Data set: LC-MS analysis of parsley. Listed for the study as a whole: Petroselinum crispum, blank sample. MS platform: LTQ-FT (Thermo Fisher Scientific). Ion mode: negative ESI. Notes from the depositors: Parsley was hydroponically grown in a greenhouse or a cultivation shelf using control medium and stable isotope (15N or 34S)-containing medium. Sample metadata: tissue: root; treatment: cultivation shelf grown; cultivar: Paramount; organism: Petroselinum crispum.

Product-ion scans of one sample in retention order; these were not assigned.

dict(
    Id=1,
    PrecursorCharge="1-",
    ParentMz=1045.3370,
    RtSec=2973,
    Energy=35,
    peaks=[(304.3635, 183), (306.2317, 78), (372.8180, 108), (510.5138, 107), (658.3558, 236), (720.1946, 692), (738.0400, 405), (740.5217, 217), (759.9219, 120), (768.3686, 62), (772.0316, 231), (838.0725, 57), (851.2947, 85), (853.4243, 95), (862.2975, 59), (868.7625, 173), (869.4202, 1000), (880.2179, 122), (912.5142, 54), (916.3351, 458), (947.5126, 112), (965.3705, 55), (985.4427, 110), (997.3125, 68), (1001.2825, 210), (1009.3822, 436), (1027.1509, 738), (1027.7764, 120)]
)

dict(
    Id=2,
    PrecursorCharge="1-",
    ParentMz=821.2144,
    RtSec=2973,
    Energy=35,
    peaks=[(777.2551, 1000), (778.2448, 126)]
)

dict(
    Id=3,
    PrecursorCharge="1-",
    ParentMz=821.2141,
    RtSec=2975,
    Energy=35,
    peaks=[(777.2521, 1000), (778.3182, 69)]
)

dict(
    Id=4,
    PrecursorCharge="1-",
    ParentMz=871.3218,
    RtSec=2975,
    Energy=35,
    peaks=[(254.0951, 128), (272.1964, 251), (288.0808, 57), (291.1772, 61), (306.1180, 808), (307.2050, 58), (546.1040, 59), (564.3000, 718), (565.2012, 97), (566.2512, 104), (580.1956, 45), (598.2765, 1000), (599.3476, 154), (724.3499, 74), (742.2903, 973), (743.3415, 155), (827.3738, 122), (835.4857, 45), (853.2996, 699), (854.3720, 229)]
)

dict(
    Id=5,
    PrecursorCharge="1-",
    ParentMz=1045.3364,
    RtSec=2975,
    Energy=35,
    peaks=[(344.2593, 50), (620.0424, 73), (720.1848, 131), (738.2080, 256), (740.5632, 143), (772.1724, 144), (787.3993, 56), (798.4280, 44), (851.2112, 45), (869.3247, 1000), (869.9425, 53), (898.2638, 130), (916.2710, 106), (921.6046, 40), (923.5004, 97), (927.5304, 63), (947.2396, 53), (949.5594, 47), (991.5856, 73), (1009.2830, 329), (1027.4812, 399)]
)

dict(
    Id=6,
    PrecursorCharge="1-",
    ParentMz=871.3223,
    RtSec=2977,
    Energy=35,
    peaks=[(254.1309, 116), (272.1752, 285), (288.1758, 46), (306.1234, 1000), (307.1837, 76), (435.3278, 44), (546.1204, 62), (564.2384, 930), (565.2764, 137), (566.3738, 63), (598.2695, 727), (599.3519, 125), (724.4238, 90), (742.3411, 880), (743.4847, 175), (809.4444, 43), (827.3635, 95), (853.3141, 729), (854.3882, 197)]
)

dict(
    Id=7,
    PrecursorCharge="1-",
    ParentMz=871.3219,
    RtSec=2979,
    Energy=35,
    peaks=[(254.1573, 145), (272.1740, 285), (273.2035, 147), (288.1376, 81), (306.0565, 1000), (307.1453, 371), (308.2321, 106), (311.2113, 82), (353.2292, 82), (531.2932, 203), (543.3826, 541), (547.3461, 53), (561.2835, 57), (564.3810, 485), (565.3070, 804), (566.3487, 209), (567.3298, 60), (598.2341, 255), (599.2570, 650), (600.3266, 159), (665.3151, 49), (725.2318, 93), (742.3302, 241), (743.3852, 853), (744.3394, 298), (828.3909, 168), (854.3419, 773), (855.3309, 336)]
)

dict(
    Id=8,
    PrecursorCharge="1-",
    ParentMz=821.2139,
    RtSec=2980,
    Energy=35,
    peaks=[(777.1780, 69), (778.2874, 594), (779.3471, 1000)]
)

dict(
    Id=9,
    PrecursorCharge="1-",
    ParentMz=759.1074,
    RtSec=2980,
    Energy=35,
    peaks=[(545.2520, 181), (563.3396, 103), (673.1779, 708), (715.1989, 1000), (741.1990, 85)]
)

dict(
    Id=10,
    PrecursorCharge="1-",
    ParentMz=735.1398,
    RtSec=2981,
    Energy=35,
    peaks=[(647.1749, 1000), (690.9841, 44)]
)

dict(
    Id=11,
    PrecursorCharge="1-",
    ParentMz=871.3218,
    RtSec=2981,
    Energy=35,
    peaks=[(254.1102, 122), (255.1580, 108), (272.1199, 396), (273.0875, 100), (288.3369, 69), (291.0946, 82), (306.0882, 1000), (307.1342, 425), (308.1281, 65), (311.1707, 175), (353.2081, 193), (531.2361, 440), (543.3655, 851), (561.4832, 65), (564.2230, 510), (565.2753, 986), (566.3432, 224), (598.2714, 262), (599.2596, 630), (600.3326, 211), (725.1884, 85), (726.3134, 66), (742.5290, 236), (743.3052, 749), (744.3697, 295), (828.4796, 125), (854.3066, 808), (855.2962, 398)]
)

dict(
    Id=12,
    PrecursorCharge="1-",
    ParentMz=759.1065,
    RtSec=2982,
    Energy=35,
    peaks=[(545.3124, 118), (563.2513, 117), (673.2794, 839), (715.1652, 1000), (741.3013, 68)]
)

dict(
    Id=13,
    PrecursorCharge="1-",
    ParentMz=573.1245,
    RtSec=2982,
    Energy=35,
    peaks=[(184.9877, 410), (192.8373, 87), (313.2387, 108), (335.2143, 83), (337.0855, 83), (369.0756, 97), (373.1963, 62), (387.1791, 792), (395.3961, 73), (396.1564, 123), (397.4069, 103), (399.2211, 235), (400.3262, 65), (403.3517, 66), (410.0928, 61), (417.1270, 80), (487.2381, 447), (492.2220, 80), (494.1902, 54), (512.1069, 54), (513.2679, 70), (527.9815, 90), (529.2653, 1000), (545.2744, 91), (554.3513, 408), (555.2689, 288), (558.4377, 165), (563.9849, 80)]
)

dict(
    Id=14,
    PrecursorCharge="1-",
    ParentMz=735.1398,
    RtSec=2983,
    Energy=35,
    peaks=[(647.1951, 1000)]
)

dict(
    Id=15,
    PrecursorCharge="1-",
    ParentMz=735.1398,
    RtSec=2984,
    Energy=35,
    peaks=[(648.1288, 1000), (691.9315, 42)]
)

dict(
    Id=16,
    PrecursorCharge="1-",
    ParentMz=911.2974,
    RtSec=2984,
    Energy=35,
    peaks=[(306.0608, 375), (311.1069, 379), (344.0907, 310), (345.3015, 131), (431.2833, 128), (458.2437, 257), (537.4276, 144), (565.5005, 193), (583.2941, 346), (599.2966, 278), (601.9675, 175), (603.3419, 407), (604.4437, 207), (638.2545, 407), (651.8530, 141), (707.4873, 120), (733.4484, 144), (748.4750, 121), (749.6769, 155), (782.3163, 198), (796.4441, 152), (815.3587, 199), (866.4174, 298), (867.2797, 167), (880.7758, 122), (891.2481, 149), (892.6883, 293), (893.5848, 1000)]
)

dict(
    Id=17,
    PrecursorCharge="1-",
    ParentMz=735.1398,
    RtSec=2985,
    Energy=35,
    peaks=[(647.4083, 110), (648.3171, 1000), (691.8650, 86)]
)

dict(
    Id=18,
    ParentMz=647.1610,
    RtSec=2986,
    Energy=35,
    peaks=[(587.3423, 724), (605.2271, 1000)]
)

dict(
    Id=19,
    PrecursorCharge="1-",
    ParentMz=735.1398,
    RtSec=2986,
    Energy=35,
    peaks=[(551.3289, 41), (561.3447, 703), (575.3091, 260), (585.2264, 60), (601.5403, 61), (608.1063, 59), (647.1689, 127), (648.3672, 178), (649.2588, 1000), (651.3389, 46), (678.3135, 62), (693.2108, 92), (705.2490, 51), (713.7145, 48), (719.1387, 322)]
)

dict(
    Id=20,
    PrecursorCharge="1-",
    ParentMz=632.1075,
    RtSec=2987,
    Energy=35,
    peaks=[(426.1808, 1000), (452.1517, 74), (470.0340, 656), (512.0552, 57)]
)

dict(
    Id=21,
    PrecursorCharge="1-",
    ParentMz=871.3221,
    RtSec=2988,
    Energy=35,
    peaks=[(254.0179, 113), (272.1013, 270), (288.0784, 103), (291.1564, 61), (304.0710, 43), (306.1208, 810), (546.2987, 87), (563.6340, 87), (564.2621, 786), (566.4244, 82), (580.2549, 44), (597.8434, 269), (598.4458, 648), (724.4698, 66), (742.3489, 1000), (827.3610, 76), (853.1746, 707)]
)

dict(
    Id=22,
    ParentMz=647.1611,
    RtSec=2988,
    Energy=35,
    peaks=[(587.2505, 753), (605.2599, 1000)]
)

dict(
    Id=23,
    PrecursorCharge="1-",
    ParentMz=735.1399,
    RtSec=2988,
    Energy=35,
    peaks=[(259.1299, 82), (293.2068, 52), (415.3353, 87), (561.3892, 1000), (575.3199, 95), (585.5042, 49), (595.5340, 42), (607.4773, 56), (608.1447, 115), (647.0808, 107), (648.6181, 263), (649.2475, 805), (659.2225, 47), (674.3493, 130), (689.1731, 51), (717.2798, 47), (719.2557, 140)]
)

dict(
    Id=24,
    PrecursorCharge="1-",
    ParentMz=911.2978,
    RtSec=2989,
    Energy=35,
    peaks=[(359.0409, 318), (505.1361, 434), (525.4709, 198), (535.2297, 316), (546.6342, 345), (570.5569, 283), (599.2033, 480), (602.4767, 189), (604.2516, 584), (606.1716, 198), (633.4604, 392), (635.9944, 201), (638.2455, 909), (686.4480, 305), (703.1158, 269), (733.2687, 244), (735.0469, 234), (747.7157, 412), (749.5031, 707), (782.5724, 714), (809.4887, 189), (815.6478, 1000), (839.6195, 216), (848.5345, 375), (867.3181, 269), (881.3970, 388), (888.2589, 195), (892.8904, 420)]
)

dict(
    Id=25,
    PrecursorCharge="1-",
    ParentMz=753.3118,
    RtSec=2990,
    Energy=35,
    peaks=[(509.3831, 127), (539.3588, 107), (557.3398, 155), (563.4419, 56), (593.3029, 45), (611.2455, 133), (657.3322, 84), (687.4177, 285), (705.2620, 808), (717.3442, 298), (735.2815, 1000)]
)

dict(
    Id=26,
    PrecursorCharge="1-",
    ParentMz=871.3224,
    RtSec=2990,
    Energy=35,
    peaks=[(254.0746, 195), (272.1681, 261), (288.0837, 76), (291.2778, 71), (304.0256, 53), (306.1842, 705), (339.3437, 59), (520.3501, 43), (546.3838, 49), (564.1918, 963), (566.3497, 88), (580.0242, 82), (598.3179, 1000), (613.3036, 68), (684.3152, 47), (724.3527, 126), (741.2366, 51), (742.3544, 862), (827.4438, 72), (852.9021, 234), (853.5294, 560)]
)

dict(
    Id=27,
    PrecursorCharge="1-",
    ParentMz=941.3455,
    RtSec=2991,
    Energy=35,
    peaks=[(367.1654, 94), (490.9670, 87), (514.8813, 107), (523.1817, 124), (565.5483, 93), (575.1411, 172), (583.1075, 273), (621.5685, 185), (624.2338, 181), (634.1302, 103), (665.9743, 109), (668.4311, 481), (745.3126, 98), (765.5766, 239), (777.1751, 174), (779.3370, 223), (786.5276, 179), (812.4656, 162), (831.2493, 108), (854.2376, 196), (863.9269, 213), (879.2270, 319), (894.9970, 103), (897.4988, 488), (905.4311, 257), (911.3642, 247), (923.4037, 1000), (926.3837, 193)]
)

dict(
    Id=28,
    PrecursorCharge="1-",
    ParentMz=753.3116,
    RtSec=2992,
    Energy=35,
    peaks=[(509.3464, 126), (539.3146, 87), (557.3298, 133), (563.4731, 40), (593.3658, 40), (611.3751, 159), (657.4549, 69), (687.3607, 304), (705.2876, 824), (717.3034, 292), (735.2920, 1000)]
)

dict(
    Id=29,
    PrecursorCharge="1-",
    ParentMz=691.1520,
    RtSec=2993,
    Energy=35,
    peaks=[(545.3047, 369), (563.2809, 1000), (669.0473, 45), (673.3430, 49)]
)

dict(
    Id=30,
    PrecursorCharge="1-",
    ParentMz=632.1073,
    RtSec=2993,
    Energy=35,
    peaks=[(426.1670, 1000), (427.2574, 259), (452.0610, 80), (470.0363, 769), (471.0248, 175), (512.1528, 73)]
)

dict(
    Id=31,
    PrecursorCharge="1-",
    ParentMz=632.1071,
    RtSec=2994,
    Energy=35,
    peaks=[(426.1708, 1000), (427.2743, 265), (452.0656, 101), (470.0123, 773), (471.1165, 183), (512.0125, 73)]
)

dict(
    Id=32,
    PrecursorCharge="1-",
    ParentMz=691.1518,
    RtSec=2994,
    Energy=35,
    peaks=[(493.0186, 49), (545.2802, 480), (563.3162, 1000), (647.2028, 239)]
)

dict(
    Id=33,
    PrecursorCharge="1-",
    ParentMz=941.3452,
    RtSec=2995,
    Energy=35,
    peaks=[(325.0660, 172), (343.0427, 123), (377.0299, 493), (508.3037, 103), (520.1395, 229), (539.1646, 152), (546.2242, 330), (576.4932, 149), (590.5538, 341), (622.1222, 120), (650.5689, 112), (668.1487, 239), (741.4006, 112), (767.4183, 107), (779.2225, 305), (795.1991, 116), (807.3511, 138), (812.2601, 177), (842.8922, 153), (855.4916, 137), (863.3444, 160), (879.4769, 492), (897.3015, 1000), (905.5058, 177), (911.5386, 218), (920.3270, 199), (923.1818, 494), (924.0986, 196)]
)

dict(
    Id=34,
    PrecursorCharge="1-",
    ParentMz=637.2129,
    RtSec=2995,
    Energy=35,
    peaks=[(439.2782, 427), (457.2241, 738), (593.3041, 1000)]
)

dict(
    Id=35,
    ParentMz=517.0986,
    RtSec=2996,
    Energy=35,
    peaks=[(174.0820, 82), (254.1265, 130), (259.8942, 217), (269.3389, 672), (270.2487, 126), (280.1703, 104), (315.2756, 67), (321.2150, 413), (326.1361, 163), (335.4130, 243), (345.1064, 209), (383.4669, 80), (387.6879, 89), (414.4612, 61), (442.2731, 115), (451.2546, 123), (454.4776, 62), (455.3333, 395), (469.5178, 1000), (473.3865, 209), (474.1005, 142), (487.1059, 109), (489.9529, 192), (499.4993, 123)]
)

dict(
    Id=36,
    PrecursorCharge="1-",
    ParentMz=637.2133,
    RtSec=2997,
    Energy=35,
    peaks=[(439.3078, 507), (457.2604, 913), (593.2419, 1000)]
)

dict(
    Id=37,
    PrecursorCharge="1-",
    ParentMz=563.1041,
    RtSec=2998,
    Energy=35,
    peaks=[(269.0632, 1000), (431.2661, 222), (443.2367, 44)]
)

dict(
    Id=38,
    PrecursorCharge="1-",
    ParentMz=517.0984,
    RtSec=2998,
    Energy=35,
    peaks=[(179.0079, 83), (241.1699, 68), (269.0417, 909), (311.3528, 231), (367.3167, 271), (373.1151, 342), (375.1630, 197), (415.1842, 585), (416.2024, 401), (431.4189, 875), (436.9708, 127), (442.4227, 105), (453.9244, 299), (456.8591, 257), (457.4841, 230), (473.1407, 1000), (481.4590, 168), (487.2667, 211), (498.9406, 410), (503.3455, 690)]
)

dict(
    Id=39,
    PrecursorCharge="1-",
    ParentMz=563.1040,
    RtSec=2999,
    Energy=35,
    peaks=[(269.0883, 1000), (431.1827, 193), (443.2417, 44)]
)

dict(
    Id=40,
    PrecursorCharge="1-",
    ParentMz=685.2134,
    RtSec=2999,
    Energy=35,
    peaks=[(311.1378, 878), (355.1373, 421), (373.2518, 389), (655.2363, 130), (667.2211, 1000)]
)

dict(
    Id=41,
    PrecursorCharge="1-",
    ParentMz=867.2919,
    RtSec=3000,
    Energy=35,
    peaks=[(306.1736, 450), (311.1582, 187), (312.1696, 78), (482.3481, 59), (498.2245, 44), (506.3215, 60), (516.3002, 130), (542.3724, 45), (553.3351, 63), (554.2120, 114), (560.1971, 338), (669.3926, 42), (670.3849, 85), (694.3220, 97), (738.3113, 150), (779.4565, 191), (789.4293, 52), (805.3163, 112), (823.3641, 1000), (848.3673, 87), (849.3878, 356)]
)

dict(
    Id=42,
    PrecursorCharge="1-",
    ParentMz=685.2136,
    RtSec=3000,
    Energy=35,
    peaks=[(311.1631, 934), (343.2550, 60), (355.1688, 508), (373.2469, 411), (507.2789, 63), (523.3571, 48), (655.3414, 122), (667.3542, 1000)]
)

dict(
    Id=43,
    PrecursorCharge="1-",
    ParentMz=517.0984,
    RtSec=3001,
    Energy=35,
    peaks=[(181.9869, 206), (269.1808, 346), (270.0388, 639), (295.2834, 129), (313.3062, 461), (314.2808, 553), (315.1843, 255), (326.2259, 346), (337.1309, 772), (344.8428, 385), (357.3937, 1000), (373.9816, 282), (389.4182, 512), (432.2406, 434), (471.5515, 208), (474.0805, 80), (490.1959, 303), (499.7490, 431), (504.5807, 475)]
)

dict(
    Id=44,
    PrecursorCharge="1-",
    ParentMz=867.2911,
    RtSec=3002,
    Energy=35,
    peaks=[(306.1590, 474), (311.1722, 197), (312.2519, 64), (482.3468, 49), (506.2567, 62), (516.3314, 101), (542.3085, 53), (553.1459, 56), (554.1758, 111), (560.2787, 316), (594.1851, 62), (670.3691, 52), (694.3112, 68), (738.3541, 165), (779.3840, 166), (805.4030, 117), (822.6366, 82), (823.3465, 1000), (848.3266, 62), (849.3497, 322)]
)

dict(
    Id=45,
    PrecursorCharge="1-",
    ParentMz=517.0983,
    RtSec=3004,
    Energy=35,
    peaks=[(269.2304, 129), (270.1292, 360), (291.3095, 82), (295.2665, 129), (313.9847, 1000), (319.2087, 178), (366.2670, 222), (371.1452, 291), (373.2816, 290), (374.4297, 162), (385.1868, 129), (386.7346, 47), (439.8369, 76), (456.4307, 77), (457.4628, 201), (466.4472, 266), (471.2770, 129), (473.3015, 195), (474.3069, 343), (488.0832, 549), (489.9985, 299), (499.5935, 293), (503.2022, 284)]
)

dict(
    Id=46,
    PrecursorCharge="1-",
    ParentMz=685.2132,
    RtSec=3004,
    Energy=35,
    peaks=[(311.1892, 439), (312.0859, 200), (355.1525, 69), (356.1772, 243), (373.2254, 111), (374.2760, 104), (505.2205, 48), (523.3313, 112), (655.4055, 83), (656.2083, 92), (668.1490, 1000)]
)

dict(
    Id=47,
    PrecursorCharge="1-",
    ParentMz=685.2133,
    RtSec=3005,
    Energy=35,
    peaks=[(311.0937, 711), (312.2234, 621), (355.1661, 293), (356.2102, 224), (373.0966, 231), (374.2740, 413), (523.0685, 59), (655.5837, 63), (656.4703, 154), (667.4991, 262), (668.2908, 1000)]
)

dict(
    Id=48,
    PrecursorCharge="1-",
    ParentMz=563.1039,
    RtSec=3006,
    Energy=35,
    peaks=[(269.0654, 1000), (270.0594, 444), (431.1951, 126), (432.1757, 139)]
)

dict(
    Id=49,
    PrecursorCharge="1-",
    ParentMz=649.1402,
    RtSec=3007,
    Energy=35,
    peaks=[(472.9205, 80), (485.7806, 46), (499.5221, 55), (587.1758, 105), (588.2962, 585), (589.3476, 1000), (606.2201, 620), (607.2631, 923), (630.3501, 57)]
)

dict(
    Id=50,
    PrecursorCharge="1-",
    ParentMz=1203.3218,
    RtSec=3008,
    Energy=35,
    peaks=[(395.1680, 339), (437.1993, 329), (446.3776, 57), (485.3167, 100), (492.0329, 667), (497.2592, 814), (649.3655, 321), (669.1650, 119), (683.4022, 117), (693.1340, 202), (725.3948, 158), (809.3259, 91), (827.3332, 570), (830.4110, 208), (843.0912, 216), (861.5959, 649), (894.3265, 606), (1005.3594, 187), (1011.2961, 97), (1022.9534, 613), (1023.5713, 1000), (1039.5254, 169), (1041.5643, 82), (1126.1747, 262), (1154.3921, 157), (1163.1467, 116), (1173.3364, 897), (1184.8040, 307)]
)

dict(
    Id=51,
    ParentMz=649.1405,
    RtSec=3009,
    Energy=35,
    peaks=[(473.4919, 72), (587.3488, 80), (588.2715, 745), (589.3260, 1000), (604.1758, 77), (605.3006, 186), (606.3011, 867), (607.3160, 914), (618.6442, 68), (630.3322, 97)]
)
